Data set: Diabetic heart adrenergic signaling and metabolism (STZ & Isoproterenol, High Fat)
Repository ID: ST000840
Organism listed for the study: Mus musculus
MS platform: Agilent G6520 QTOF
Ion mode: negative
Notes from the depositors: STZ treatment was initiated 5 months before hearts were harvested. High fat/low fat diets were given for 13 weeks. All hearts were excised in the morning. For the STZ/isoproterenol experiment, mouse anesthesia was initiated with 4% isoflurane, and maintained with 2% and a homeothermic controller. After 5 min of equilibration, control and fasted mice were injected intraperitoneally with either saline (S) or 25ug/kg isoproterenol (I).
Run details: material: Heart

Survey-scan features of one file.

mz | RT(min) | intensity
177.028 | 28.63 | 1.3e3
176.888 | 28.71 | 1.5e3
465.112 | 28.71 | 1.4e3
248.959 | 28.76 | 1.4e3
208.058 | 28.78 | 1.7e3
660.172 | 28.78 | 1.4e3
247.033 | 28.79 | 2.4e3
695.144 | 28.82 | 1.4e3
659.170 | 28.86 | 2.3e3
390.287 | 28.86 | 1.8e3
380.955 | 28.99 | 1.5e3
233.031 | 29.04 | 2.2e3
272.868 | 29.11 | 3.3e3
330.960 | 29.14 | 1.4e3
232.983 | 29.22 | 1.6e3
259.907 | 29.29 | 1.5e3
198.942 | 29.41 | 1.8e3
176.884 | 29.42 | 1.6e3
465.106 | 29.45 | 1.6e3
177.030 | 29.45 | 1.5e3
330.273 | 29.50 | 3.3e3
390.291 | 29.50 | 2.6e3
329.271 | 29.55 | 1.1e4
389.289 | 29.55 | 7.6e3
195.895 | 29.62 | 1.4e3
330.903 | 29.65 | 1.5e3
406.138 | 29.67 | 1.5e3
232.983 | 29.72 | 1.9e3
176.885 | 29.75 | 1.4e3
332.252 | 29.79 | 1.7e3
433.270 | 29.79 | 1.4e3
465.108 | 29.80 | 1.5e3
442.114 | 29.85 | 1.5e3
829.251 | 29.89 | 2.9e3
793.277 | 29.90 | 2.3e3
831.251 | 30.04 | 2.0e3
232.982 | 30.08 | 1.7e3
208.059 | 30.20 | 1.6e3
233.030 | 30.22 | 2.8e3
465.108 | 30.25 | 1.4e3
198.942 | 30.27 | 1.6e3
177.031 | 30.27 | 1.4e3
232.986 | 30.32 | 2.1e3
196.894 | 30.35 | 1.3e3
465.110 | 30.50 | 1.6e3
272.866 | 30.60 | 2.2e3
176.888 | 30.73 | 1.4e3
177.031 | 30.91 | 1.8e3
262.991 | 31.08 | 1.8e3
176.886 | 31.11 | 1.6e3
465.107 | 31.11 | 1.6e3
249.022 | 31.16 | 1.4e3
367.224 | 31.21 | 1.4e3
442.111 | 31.23 | 1.4e3
285.083 | 31.31 | 2.0e3
208.058 | 31.39 | 1.9e3
262.995 | 31.39 | 1.4e3
325.011 | 31.48 | 2.6e3
442.115 | 31.48 | 1.4e3
288.894 | 31.53 | 1.8e3
248.959 | 31.56 | 1.7e3
257.909 | 31.64 | 1.4e3
136.881 | 31.66 | 1.4e3
232.984 | 31.74 | 2.1e3
177.030 | 31.86 | 1.5e3
247.032 | 31.88 | 3.3e3
233.910 | 31.93 | 1.5e3
176.886 | 31.94 | 1.3e3
288.896 | 31.96 | 1.3e3
257.907 | 32.01 | 1.5e3
465.108 | 32.31 | 1.5e3
406.138 | 32.32 | 1.9e3
177.030 | 32.32 | 1.8e3
262.995 | 32.37 | 1.4e3
176.889 | 32.41 | 1.5e3
312.891 | 32.46 | 1.5e3
465.106 | 32.75 | 1.5e3
275.091 | 32.82 | 1.8e3
262.992 | 32.84 | 1.6e3
176.889 | 32.85 | 1.4e3
249.022 | 32.92 | 1.7e3
233.031 | 32.97 | 2.3e3
249.023 | 33.05 | 1.3e3
465.108 | 33.12 | 1.6e3
406.137 | 33.33 | 1.6e3
177.031 | 33.52 | 1.4e3
233.910 | 33.63 | 1.6e3
325.016 | 33.70 | 1.8e3
330.900 | 33.82 | 1.4e3
198.940 | 33.87 | 1.4e3
177.030 | 33.93 | 1.4e3
275.090 | 33.98 | 1.4e3
176.887 | 34.18 | 1.7e3
465.108 | 34.20 | 1.4e3
325.014 | 34.26 | 2.1e3
249.022 | 34.33 | 1.7e3
247.031 | 34.45 | 3.2e3
177.030 | 34.45 | 1.4e3
465.108 | 34.50 | 1.4e3
465.115 | 34.74 | 1.5e3
